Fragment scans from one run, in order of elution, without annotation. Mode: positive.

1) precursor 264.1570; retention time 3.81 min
'64.894','3'  '177.975','4'  '203.233','4'  '232.169','13'
'264.157','100'

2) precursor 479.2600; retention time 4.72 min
'73.073','5'  '189.972','6'  '316.263','15'  '432.880','7'
'479.260','100'

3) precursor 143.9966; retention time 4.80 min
'56.965','4'  '60.958','10'  '60.989','2'  '62.929','15'
'79.018','14'  '84.960','67'  '86.096','3'  '88.023','9'
'97.008','16'  '98.096','3'  '102.970','14'  '103.054','3'
'103.948','3'  '103.955','4'  '104.009','2'  '119.970','3'
'120.023','35'  '120.964','9'  '120.981','12'  '121.966','100'
'122.019','64'  '122.864','2'

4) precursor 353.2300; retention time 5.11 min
'89.900','5'  '91.106','6'  '93.951','5'  '95.884','7'
'106.982','6'  '230.140','7'  '312.218','6'  '313.890','7'
'338.162','6'  '353.230','100'

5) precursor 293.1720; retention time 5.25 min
'89.047','4'  '113.963','5'  '132.065','32'  '160.060','34'
'293.172','100'

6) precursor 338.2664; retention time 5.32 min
'101.874','5'  '194.027','6'  '328.032','5'  '329.779','6'
'338.267','100'

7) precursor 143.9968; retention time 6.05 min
'55.055','3'  '56.965','18'  '60.958','12'  '62.929','18'
'70.013','11'  '74.988','3'  '79.018','89'  '84.960','59'
'88.023','60'  '97.007','4'  '97.028','3'  '102.970','17'
'103.054','4'  '103.955','5'  '116.002','4'  '120.024','6'
'120.965','16'  '120.981','6'  '121.966','100'  '122.019','41'
'134.012','3'

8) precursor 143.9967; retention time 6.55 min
'56.965','17'  '60.958','6'  '61.928','3'  '62.929','19'
'70.013','15'  '79.018','100'  '79.928','2'  '84.960','38'
'88.023','80'  '98.060','4'  '102.954','3'  '102.970','4'
'103.054','3'  '103.956','9'  '116.972','3'  '119.921','2'
'120.023','3'  '120.965','16'  '120.980','3'  '121.966','98'
'122.019','16'

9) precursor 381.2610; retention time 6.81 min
'52.011','4'  '54.965','4'  '73.051','5'  '75.049','4'
'145.043','6'  '266.830','5'  '339.220','12'  '381.260','100'

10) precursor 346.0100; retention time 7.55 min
'52.911','4'  '62.982','100'  '112.100','40'  '113.060','7'
'224.082','6'  '227.001','6'  '275.212','6'  '302.016','7'

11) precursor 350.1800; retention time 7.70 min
'66.967','7'  '72.937','7'  '81.070','8'  '98.027','5'
'224.233','6'  '303.106','7'  '305.121','9'  '307.134','62'
'309.117','10'  '309.150','100'  '327.160','94'  '328.164','11'

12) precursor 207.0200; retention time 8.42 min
'80.948','1'  '83.060','2'  '84.960','1'  '95.085','1'
'113.963','3'  '115.964','100'  '116.972','6'  '124.087','4'
'131.974','1'  '133.974','39'  '138.980','1'  '148.086','4'
'156.991','4'  '165.114','6'  '165.991','8'  '166.098','1'
'184.001','11'  '189.163','3'

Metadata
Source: Homo sapiens
Instrument: Q Exactive
Study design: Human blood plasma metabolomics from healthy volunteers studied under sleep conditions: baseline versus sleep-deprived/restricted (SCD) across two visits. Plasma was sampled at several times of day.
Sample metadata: time: Visit1; material: blood plasma; method: C18 positive mode Q Exactive; clinical group: sleep deprivation; extract: methanol-water (4:1); sampling clock time: 17:20
Dataset: ONR Primary - Human-Plasma
Tags: GNPS, metabolomics, sleep, humans
Accession: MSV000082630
